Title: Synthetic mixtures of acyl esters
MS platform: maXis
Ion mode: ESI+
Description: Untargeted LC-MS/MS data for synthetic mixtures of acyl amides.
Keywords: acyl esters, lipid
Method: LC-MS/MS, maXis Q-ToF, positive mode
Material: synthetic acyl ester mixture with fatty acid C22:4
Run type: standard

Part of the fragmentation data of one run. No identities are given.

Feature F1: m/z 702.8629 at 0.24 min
432.6937:18
430.6933:19
428.6981:8
384.7627:6
382.7702:12
374.7350:14
372.7380:8
370.7393:14
316.7777:9
314.7786:26
312.7815:28
266.8490:13
264.8540:22
258.8183:28
256.8211:78
254.8234:100
216.9232:18
208.8931:7
206.8928:26
200.8590:7
198.8614:41
196.8640:46

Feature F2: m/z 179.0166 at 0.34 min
174.9853:6
159.0060:100
157.0107:15

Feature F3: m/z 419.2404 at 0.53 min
419.2404:100
417.2244:11
343.1135:9
343.0710:6
341.0954:10
299.1207:3
285.1049:4
283.0630:29
282.0721:4
274.1020:4
269.1250:3
267.0845:6
265.0530:22
251.1134:4
249.0780:4
233.1170:5
227.0569:4
187.0418:4
175.1116:4

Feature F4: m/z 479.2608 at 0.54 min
271.1161:4
270.1370:14
269.1358:100
251.1175:3
234.1190:4
233.1140:22
155.0672:5

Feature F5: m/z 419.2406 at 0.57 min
419.2413:100
417.2265:24
361.1290:15
343.1145:15
341.0967:7
303.1039:5
299.1402:6
283.0639:7
281.1282:7
281.0900:4
233.1165:6
233.0732:4

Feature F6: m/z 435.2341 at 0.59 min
435.2359:100
433.2198:19
418.2198:5
417.2244:10
347.1415:5
319.1330:5
315.1103:8
305.1357:5
303.9438:6
297.1006:6
279.0948:8
265.1037:4
261.1137:5
255.1002:4
241.1030:4
223.0954:8

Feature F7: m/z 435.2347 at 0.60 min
435.2356:100
433.2219:20
418.2352:6
417.2208:11
415.1992:4
347.1460:6
316.1177:4
315.1081:8
313.0603:5
305.1353:6
301.1284:5
298.1062:5
297.1011:8
265.1043:6
253.1143:7
241.0980:7
241.0694:4
225.1071:5
219.0583:4
189.0941:4
153.0866:6
149.0597:5

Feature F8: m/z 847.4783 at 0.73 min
469.2039:6
453.2325:8
453.2016:7
452.1901:9
451.2056:17
449.2086:9
438.2163:9
437.2465:16
436.2422:20
435.2328:100
434.2212:14
433.2232:25
421.2559:12
420.2454:6
419.2419:26
419.2094:10
417.2235:35
415.1742:5
395.2412:7
377.2384:5
361.2363:5
307.1172:9

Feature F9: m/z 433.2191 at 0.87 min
433.2201:30
431.2762:100
431.2061:2
417.2221:8
415.2118:3
357.0832:3
347.1494:2
299.1262:3
298.0838:3
297.0771:9
281.1062:3
279.0664:6
269.1007:6
241.0522:4
227.0340:2
213.0377:3
181.1017:2
179.1027:2
151.1092:3
151.0733:3
145.0640:3

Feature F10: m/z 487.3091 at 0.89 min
374.2787:3
373.2738:11
357.2691:4
356.2661:30
355.2630:100
337.2528:6
319.2421:3
273.1854:3
261.1836:3
259.1687:2
254.2016:2
247.1693:2
245.1534:6
241.1952:3
227.1800:3
213.1635:7
199.1472:3
173.1328:2
161.1316:2
159.1165:5
147.1172:2
145.1007:3

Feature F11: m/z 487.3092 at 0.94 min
374.2787:3
373.2733:10
357.2696:3
356.2667:30
355.2635:100
337.2538:5
319.2433:3
273.1848:3
261.1847:3
259.1693:3
255.2108:2
247.1688:3
245.1534:6
241.1946:2
227.1799:4
227.1437:2
213.1636:6
199.1478:4
161.1326:3
159.1156:4
147.1167:2
145.1005:3

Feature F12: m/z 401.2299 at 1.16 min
401.2317:100
321.1250:12
293.0967:15
247.0848:23
211.1319:13
159.0047:20
147.0800:15

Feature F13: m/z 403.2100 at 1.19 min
403.2107:100
401.2285:19
389.1935:3
327.2352:3
247.0836:8

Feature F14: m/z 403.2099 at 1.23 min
403.2092:100
401.2302:21
299.1208:4
247.0833:8
229.0721:4
173.0975:4
165.0900:3

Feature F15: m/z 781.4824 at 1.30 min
435.2371:2
433.2164:4
421.2204:3
419.2306:5
405.2565:8
405.2207:6
404.2479:17
403.2445:72
402.2332:27
401.2300:100
400.2186:2
399.2134:3

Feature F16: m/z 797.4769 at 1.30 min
439.2422:3
436.2122:3
435.1998:4
423.2152:4
422.2265:3
421.2509:12
420.2425:18
419.2399:100
418.2212:7
417.2249:40
416.2136:9
415.2101:15
405.2545:3
404.2491:5
403.2433:28
402.2322:16
401.2300:54
399.2174:3
391.1770:4
361.2396:4
345.2393:3
253.1010:3

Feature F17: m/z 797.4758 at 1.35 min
437.2173:4
436.2111:5
435.2044:8
421.2576:15
421.2233:7
420.2448:27
419.2400:100
418.2255:9
417.2243:30
416.2091:5
415.2099:12
405.2357:5
404.2470:8
403.2431:44
402.2339:23
401.2319:74
399.2137:8
363.2549:5
357.2439:4
331.1535:7
327.2317:3
287.1587:6

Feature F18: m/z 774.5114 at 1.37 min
435.2083:7
419.2404:11
403.2456:14
401.2294:100
399.2153:33
397.1988:28
395.2078:17
393.2331:9
393.1957:9
379.2509:16
363.2528:10
362.2402:17
361.2372:69
345.2432:9
343.2266:51
327.2310:17
319.2288:8
307.2076:11
297.2178:7
235.1732:8
225.1254:7
203.1446:9

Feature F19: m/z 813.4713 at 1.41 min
437.2085:11
435.2325:53
434.2296:30
433.2191:100
433.1682:17
421.2511:13
420.2451:15
419.2413:62
418.2397:15
417.2221:42
416.2096:13
415.2097:17
403.2453:26
402.2355:19
401.2296:74
391.2011:14
383.2028:22
261.1424:14
261.1078:10
247.1310:17
211.0933:12
197.0783:20

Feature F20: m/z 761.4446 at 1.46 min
433.2215:6
419.2364:4
403.2426:15
402.2326:7
401.2303:22
385.2201:4
384.2103:25
383.2043:100
379.2106:6
367.2143:3
365.1945:3
269.1361:7
251.1284:4

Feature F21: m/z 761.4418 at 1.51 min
435.2013:5
433.2209:5
419.2358:4
418.2189:4
417.2260:4
415.2093:4
405.2242:3
403.2454:9
402.2310:7
401.2314:15
399.1642:3
387.1743:4
385.2211:4
384.2070:23
383.2048:100
381.1859:6
379.2056:4
269.1319:12
229.1051:3

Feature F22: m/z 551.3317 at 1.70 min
549.3232:3
435.2331:3
355.2656:3
339.1503:4
324.1687:5
323.1711:15
322.1415:4
321.1391:4
305.1575:6
293.1429:3
291.1193:4
289.1592:2
288.1660:25
287.1616:100
271.1358:3
241.1262:3
183.0606:2

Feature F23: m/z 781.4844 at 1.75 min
419.2414:3
405.2515:5
405.2231:4
404.2480:23
403.2458:100
402.2346:5
401.2308:24
309.1544:3
273.1456:5

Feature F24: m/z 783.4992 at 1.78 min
419.2330:3
405.2587:4
405.2245:4
404.2462:22
403.2451:100
402.2346:8
401.2302:21
357.2773:6
325.1288:2
273.1468:5

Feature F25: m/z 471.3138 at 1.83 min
449.2657:5
358.2827:30
357.2798:100
339.2741:7
321.2560:6
289.2155:4
275.2012:12
261.1824:6
257.2284:7
247.1687:7
243.2113:7
229.1956:6
221.1539:7
215.1796:10
195.1378:12
193.1232:7
189.1652:9
181.1223:10
175.1484:10
161.1322:8
149.1338:14
147.1171:10

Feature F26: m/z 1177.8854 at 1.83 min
785.5945:2
376.2937:3
375.2897:10
359.2856:3
358.2823:26
357.2790:100
339.2694:3

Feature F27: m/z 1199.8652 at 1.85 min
811.5011:2
809.4927:2
808.5851:3
807.5767:4
437.2224:3
435.1973:4
434.2973:11
433.2944:29
419.2115:5
417.2827:3
417.2063:3
416.2859:23
415.2812:100
415.2057:4
358.2781:3
357.2804:7

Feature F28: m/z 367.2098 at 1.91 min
367.2094:100
287.1263:6
251.1642:7
247.0859:16
245.1238:8
235.1239:5
229.0745:9
213.1473:5
159.1150:5

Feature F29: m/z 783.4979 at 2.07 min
437.2166:3
421.2152:3
420.2457:2
420.2064:2
419.2387:9
407.2441:3
405.2504:6
404.2498:30
403.2457:100
402.2333:16
401.2300:33
386.2368:5
385.2348:10
383.2215:2
223.0943:2

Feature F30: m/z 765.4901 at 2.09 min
421.2330:3
420.2433:13
420.2099:4
419.2398:33
405.2545:5
404.2493:23
403.2458:100
402.2374:11
401.2307:34
387.2129:6
386.2378:18
385.2358:43
383.2157:13
369.2248:5
368.2120:13
367.2093:33
331.1524:12
275.1243:4
235.0522:4
223.0968:6
193.0877:4
183.0634:5

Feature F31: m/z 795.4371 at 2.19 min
437.2160:4
436.2045:3
435.2055:8
421.2418:2
420.2450:3
419.2389:20
418.2207:3
417.2026:8
415.2077:3
404.2496:3
403.2466:28
402.2316:19
401.2295:100
400.2156:2
399.2126:4
397.2022:4
385.2342:11
383.2146:4
291.1208:2
275.1245:3
273.1484:3
167.0681:4

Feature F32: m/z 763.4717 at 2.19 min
419.2244:3
405.2110:3
404.2484:10
403.2444:35
402.2317:21
401.2288:100
399.2070:4
387.2494:6
387.2076:2
386.2387:17
385.2346:71
384.2215:5
383.2167:13
382.2016:2
349.2034:3
273.1460:2
233.1130:5

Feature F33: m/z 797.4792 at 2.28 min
437.2120:3
435.2053:9
423.2126:11
421.2218:5
420.2436:13
419.2386:43
418.2106:3
417.2632:3
417.2018:9
403.2379:6
402.2325:26
401.2297:100
399.2156:4
385.2298:2
383.2202:2
287.1607:7
285.1013:2
275.1227:3
247.1316:2
235.0948:4
219.1002:3
167.0683:5

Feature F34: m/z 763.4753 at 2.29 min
419.2279:3
407.2482:3
404.2337:2
403.2410:7
402.2332:27
401.2305:100
399.2155:4
388.2473:2
387.2465:11
387.2201:9
386.2383:15
385.2346:75
384.2248:12
383.2196:27
367.2173:2
259.1295:3
193.0829:5

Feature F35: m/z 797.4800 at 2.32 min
437.2085:6
436.2074:3
435.2029:8
423.2156:9
421.1998:4
420.2429:16
419.2400:57
418.2091:3
417.1997:11
404.2451:4
403.2416:8
402.2332:29
401.2295:100
399.2143:8
385.2385:4
383.2193:5
359.2218:6
301.1389:4
287.1619:15
275.1253:3
235.0947:6
167.0683:5

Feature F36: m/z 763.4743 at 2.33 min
419.2301:2
403.2431:8
402.2328:24
401.2299:100
387.2503:7
386.2390:4
385.2334:21
384.2227:5
383.2194:17
301.1414:2
193.0842:4

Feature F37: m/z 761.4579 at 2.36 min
403.2403:8
402.2330:24
401.2298:100
399.2127:5
387.2505:3
386.2378:3
385.2343:14
384.2183:2
383.2200:12
301.1390:2

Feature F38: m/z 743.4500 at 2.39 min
403.2420:4
403.2075:3
402.2358:4
401.2298:14
387.2552:4
387.2142:6
386.2395:14
385.2354:76
384.2233:20
383.2189:100
381.2163:3
365.2244:3
363.2131:3
361.2368:3
345.2398:2
344.2329:2
343.2277:3
245.1509:2
151.1103:2

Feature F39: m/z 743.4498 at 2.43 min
401.2275:5
388.2550:2
387.2497:30
386.2341:6
385.2347:43
384.2224:24
383.2196:100
379.2061:2
345.2448:3
343.2265:2
329.2488:2

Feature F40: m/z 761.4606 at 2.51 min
403.2348:4
402.2337:25
401.2302:100
387.2516:7
386.2394:2
385.2329:7
384.2229:6
383.2192:19
382.2293:5
381.2247:17
183.0626:2

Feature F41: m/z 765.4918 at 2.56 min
427.2446:2
421.2327:2
407.2543:2
407.2225:2
405.2504:4
404.2393:3
403.2432:17
402.2332:29
401.2323:100
399.2156:5
388.2573:11
387.2492:45
386.2369:10
385.2350:32
384.2263:4
383.2182:7
313.1398:4
301.1424:12
288.1309:4
287.1249:26
261.1465:4
203.1056:2

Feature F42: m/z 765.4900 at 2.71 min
419.2156:4
405.2224:3
403.2403:9
402.2338:28
401.2299:100
400.2503:4
399.2510:11
388.2542:16
387.2504:60
386.2385:21
385.2353:81
384.2225:8
383.2195:13
301.1406:6
287.1252:9
263.1255:4
257.1523:4
243.1343:4
221.1147:5
217.1193:3
203.1056:3
167.0698:3

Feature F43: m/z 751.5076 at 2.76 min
749.4163:2
415.2521:3
405.2491:3
401.2253:4
400.2479:4
399.2475:14
399.2098:2
391.2404:4
391.1839:3
390.2303:15
389.2298:72
388.2519:27
387.2503:90
386.2396:29
385.2350:100
385.1847:3
384.2213:7
383.2183:6
377.2043:3
373.2349:27
359.2202:5
233.1160:18

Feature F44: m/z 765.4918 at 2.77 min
417.2661:6
409.2137:5
403.2391:14
403.2145:11
402.2370:22
401.2292:82
400.2578:9
399.2509:16
399.2145:8
390.2336:6
389.2304:14
388.2546:29
387.2485:78
386.2390:30
385.2338:100
384.2220:12
383.2194:21
383.1833:4
373.2367:17
311.1163:5
289.1444:4
177.0913:5

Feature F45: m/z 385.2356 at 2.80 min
385.2358:100
383.2205:17
369.2417:6
355.2213:8
343.2276:7
337.2015:8
259.1194:6
231.1324:6
230.1299:4
217.0806:5
201.1272:8
181.0845:12
167.1427:5
167.0692:6
161.1311:5
159.0398:10
147.1159:7

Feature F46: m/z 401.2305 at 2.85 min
401.2319:22
363.0774:3
343.0978:3
342.0953:16
341.0944:100
340.2425:3
321.2300:3
287.1581:5
265.0611:6
248.0553:5
247.0872:4
247.0510:11
229.1581:4
228.0949:4
201.0463:3
195.1155:4
165.0673:3
161.1299:3
157.0992:3
153.0689:3
152.0623:6
151.1069:3

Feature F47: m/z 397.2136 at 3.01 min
370.2477:3
369.2384:8
368.2252:19
367.2241:100
299.1304:4
283.1291:4
243.1352:4
225.1606:4
213.1291:4
207.1358:3
201.1274:5
185.1334:6
185.0974:3
183.1206:5
181.1018:5
179.0681:4
171.1158:6
159.0822:4
151.1113:5
149.1280:4
147.0838:3
145.1022:4

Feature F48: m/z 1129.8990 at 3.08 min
361.3006:3
360.2975:26
359.2942:100
342.2873:4
341.2834:13
323.2732:5
263.2000:3
249.1842:3
245.2263:3
223.1694:3
209.1532:3
195.1371:3
177.1633:2
169.1215:2
163.1478:3
149.1315:3

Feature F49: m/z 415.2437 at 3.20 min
415.2457:41
377.0927:21
375.2379:9
358.2282:4
357.2313:33
356.1145:33
355.1092:100
343.2239:6
339.2196:36
327.2358:6
321.2131:6
261.0650:9
249.1027:8
242.1092:5
193.1200:4
175.1139:5
173.0978:5
169.1027:4
167.0839:7
161.1323:4
155.0858:6
149.0942:4

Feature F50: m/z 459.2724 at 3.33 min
459.2736:100
457.2911:18
263.1261:4
207.1361:3
159.1149:4
145.1015:4

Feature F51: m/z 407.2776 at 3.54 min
407.2779:100
405.2276:6
385.2041:3
370.2418:13
369.2404:32
346.2699:4
330.2202:3
329.2101:4
229.1593:3
211.1473:7
183.1161:5
183.0612:28
161.0954:5
159.1139:3
149.0942:5
147.0807:4

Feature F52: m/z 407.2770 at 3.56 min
407.2775:100
405.2610:4
370.2404:3
369.2431:7
329.2102:3
327.2434:3
327.0759:2
187.1166:2
183.1188:2
183.0617:12
161.0971:3

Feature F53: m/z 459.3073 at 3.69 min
459.3089:100
457.2946:25
403.2213:8
385.2103:9
383.2198:5
373.1909:5
369.2375:4
347.1509:4
329.2081:11
233.1173:5
220.1423:4
151.1108:7
151.0726:6
149.1259:5

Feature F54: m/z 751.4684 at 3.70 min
409.2577:5
407.2693:6
407.2246:3
406.2654:28
406.2205:3
405.2623:100
403.2474:3
403.2007:4
402.2703:2
401.2661:5
371.2480:2
370.2413:11
369.2392:39
367.2260:5
355.2614:5
207.0979:13

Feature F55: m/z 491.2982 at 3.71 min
491.2909:2
489.3654:2
488.3638:6
433.2818:5
432.2805:31
431.2770:100
357.2069:2
301.1421:2
240.0938:2
239.0892:14
153.0881:2

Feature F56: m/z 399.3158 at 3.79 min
203.1758:52
199.1491:100
177.1614:65
169.0987:68
161.1307:54
159.1150:97
157.1013:91
151.0783:62
147.1161:56
147.0778:61
145.1006:90

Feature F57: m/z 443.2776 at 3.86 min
443.2763:100
441.2973:69
403.2192:5
401.2324:13
370.2474:11
369.2429:25
368.2282:10
367.2238:34
343.1894:6
288.1669:13
287.1623:27
237.1054:6
233.1148:5
171.1134:6
151.0771:5

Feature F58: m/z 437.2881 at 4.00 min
437.2877:100
343.2255:7
237.1019:4
227.1047:8
217.1186:3
215.1428:6
205.1626:3
203.1398:5
191.1419:4
189.1287:4
187.1112:5
183.0630:65
163.1148:4
163.0717:3
161.1329:5
159.0832:7
151.0753:6
149.1297:4
149.0967:7
147.1099:4
145.0992:5
145.0631:5

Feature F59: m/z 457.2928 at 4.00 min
457.2945:100
455.2748:8
392.3224:4
385.2026:7
333.2036:4
296.2978:4
253.1471:4
247.1705:5
223.1350:9
179.1030:5
169.1054:4
165.0901:12
161.1311:5
159.1196:6
157.0978:8
153.1281:4
147.0793:6
145.1012:12

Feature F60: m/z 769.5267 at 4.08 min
767.4847:11
766.4980:13
459.3013:8
441.3033:9
373.2704:11
361.2281:8
357.2774:28
356.2691:14
355.2628:100
345.2374:12
343.2244:12
329.2487:9
325.2198:11
247.1684:8
245.1572:17
243.1381:11
207.1329:8
201.1648:8
167.1062:8
165.0882:9
151.1103:12
147.1160:8

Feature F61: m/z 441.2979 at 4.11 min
441.2989:100
439.2863:9
401.2282:10
370.2430:6
369.2414:15
368.2281:15
367.2239:49
356.1983:4
355.1917:12
245.2259:5
185.0949:4
179.0342:4
161.1318:4

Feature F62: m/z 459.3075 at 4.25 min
459.3078:88
457.3513:75
457.2926:100
456.2780:2
441.7506:3
386.2438:7
385.2370:20
273.1479:4
261.1332:3
251.1253:6
199.1453:2
193.0865:2
187.1103:3
173.1363:2
169.0964:3
165.0920:2
163.1159:2
153.0911:2
151.0736:3
149.1330:2
149.0961:3

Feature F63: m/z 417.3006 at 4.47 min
343.2255:60
325.2161:37
245.1532:73
244.1397:14
243.1383:37
231.1392:25
227.1417:23
217.1587:36
215.1420:16
207.1207:16
201.1256:17
187.1484:16
183.1155:40
173.1310:20
169.0997:19
159.1158:14
159.0803:31
157.1021:22
155.0845:19
147.0796:34
145.1024:25
145.0647:100
